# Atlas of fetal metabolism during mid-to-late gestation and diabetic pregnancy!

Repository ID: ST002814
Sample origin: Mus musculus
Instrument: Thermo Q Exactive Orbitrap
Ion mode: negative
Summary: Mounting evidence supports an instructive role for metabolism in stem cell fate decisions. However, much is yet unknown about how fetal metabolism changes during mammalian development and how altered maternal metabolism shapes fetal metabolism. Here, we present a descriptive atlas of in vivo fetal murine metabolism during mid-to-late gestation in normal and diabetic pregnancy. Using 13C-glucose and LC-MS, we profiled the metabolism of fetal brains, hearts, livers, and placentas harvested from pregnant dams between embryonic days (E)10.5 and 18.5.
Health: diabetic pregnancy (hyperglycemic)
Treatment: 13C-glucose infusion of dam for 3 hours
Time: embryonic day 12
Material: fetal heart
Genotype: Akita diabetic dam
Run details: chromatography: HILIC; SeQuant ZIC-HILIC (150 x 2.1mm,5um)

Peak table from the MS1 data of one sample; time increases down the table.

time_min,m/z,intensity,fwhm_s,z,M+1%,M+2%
8.38,426.161,2.7e4,12,-,-,-
8.38,190.013,2.5e4,25,-,-,-
8.38,185.154,2.0e4,41,-,-,-
8.43,132.013,2.6e5,28,-,-,-
8.43,289.056,2.2e5,16,-,-,-
8.43,366.066,1.9e5,19,1,15,-
8.43,300.048,1.9e5,25,1,16,-
8.43,132.014,1.8e5,12,-,-,-
8.43,132.070,1.3e5,19,-,-,-
8.43,343.117,1.2e5,19,1,36,-
8.43,384.077,1.1e5,19,-,-,-
8.43,290.059,9.7e4,16,-,-,-
8.43,191.048,9.0e4,35,-,-,-
8.43,374.085,8.2e4,19,-,-,-
8.43,337.077,8.0e4,19,1,27,-
8.43,392.095,7.1e4,16,-,-,-
8.43,474.143,5.5e4,34,-,-,-
8.43,147.023,5.1e4,37,-,-,-
8.43,303.023,4.8e4,12,-,-,-
8.43,321.086,3.7e4,22,-,-,-
8.43,184.035,3.3e4,15,-,-,-
8.43,214.011,2.6e4,13,-,-,-
8.43,266.070,2.6e4,12,-,-,-
8.43,105.935,2.4e4,157,-,-,-
8.49,154.011,2.6e5,19,-,-,-
8.49,304.043,1.2e5,15,-,-,-
8.49,186.039,9.7e4,22,-,-,-
8.49,346.038,9.5e4,15,-,-,-
8.49,364.049,8.3e4,16,-,-,-
8.49,155.014,8.3e4,19,-,-,-
8.49,190.991,8.0e4,29,-,-,-
8.49,147.010,6.0e4,38,-,-,-
8.49,243.098,5.6e4,16,-,-,-
8.49,187.987,5.0e4,22,-,-,-
8.49,309.101,4.9e4,19,-,-,-
8.49,284.038,4.9e4,13,-,-,-
8.49,129.034,4.7e4,31,-,-,-
8.49,218.030,4.4e4,59,-,-,-
8.49,129.003,4.4e4,25,-,-,-
8.49,208.045,4.3e4,38,-,-,-
8.49,347.041,4.0e4,13,-,-,-
8.49,156.018,3.6e4,22,-,-,-
8.49,402.106,3.3e4,16,-,-,-
8.49,533.134,2.9e4,13,-,-,-
8.49,319.077,2.7e4,19,-,-,-
8.49,206.008,2.3e4,25,-,-,-
8.49,311.108,2.0e4,13,-,-,-
8.54,558.062,2.2e5,19,1,19,-
8.54,84.008,2.1e5,512,-,-,-
8.54,274.104,2.1e5,22,1,15,-
8.54,487.098,2.1e5,19,1,18,-
8.54,80.973,2.0e5,22,-,-,-
8.54,174.015,1.6e5,16,-,-,-
8.54,280.103,1.4e5,22,-,-,-
8.54,224.023,1.1e5,22,-,-,-
8.54,390.980,1.0e5,29,-,-,-
8.54,83.012,8.3e4,31,-,-,-
8.54,337.040,7.9e4,25,-,-,-
8.54,313.003,7.5e4,32,-,-,-
8.54,372.970,6.3e4,22,-,-,-
8.54,294.993,5.2e4,35,-,-,-
8.54,364.984,4.6e4,16,-,-,-
8.54,304.060,4.6e4,22,-,-,-
8.54,208.998,4.0e4,22,-,-,-
8.54,382.995,3.8e4,35,-,-,-
8.54,391.031,3.4e4,19,-,-,-
8.54,182.974,3.2e4,52,-,-,-
8.54,187.043,3.0e4,13,-,-,-
8.54,217.015,2.6e4,22,-,-,-
8.54,215.009,2.4e4,304,-,-,-
8.54,371.046,2.1e4,29,-,-,-
8.54,312.007,1.7e4,13,-,-,-
8.59,85.028,2.4e5,41,-,-,-
8.59,381.043,2.3e5,19,1,22,-
8.59,99.007,1.7e5,44,-,-,-
8.59,409.042,1.2e5,22,-,-,-
8.59,291.012,1.2e5,19,-,-,-
8.59,273.001,1.1e5,19,-,-,-
8.59,355.051,9.0e4,22,-,-,-
8.59,365.048,7.2e4,16,-,-,-
8.59,203.066,5.5e4,29,-,-,-
8.59,243.087,4.3e4,19,-,-,-
8.59,213.001,4.0e4,22,-,-,-
8.59,260.023,3.6e4,22,-,-,-
8.59,147.034,3.5e4,32,-,-,-
8.59,225.026,3.1e4,16,-,-,-
8.59,389.984,2.9e4,25,-,-,-
8.59,173.081,1.6e4,29,-,-,-
8.64,427.052,1.5e5,19,-,-,-
8.64,393.094,6.8e4,19,-,-,-
8.64,152.979,6.1e4,25,-,-,-
8.64,426.054,4.0e4,19,-,-,-
8.64,182.980,3.5e4,29,-,-,-
8.64,182.947,3.2e4,41,-,-,-
8.64,442.047,3.1e4,16,-,-,-
8.64,293.012,3.0e4,16,-,-,-
8.64,191.001,3.0e4,13,-,-,-
8.64,209.008,2.9e4,25,-,-,-
8.64,604.129,2.7e4,13,-,-,-
8.64,443.012,2.4e4,13,-,-,-
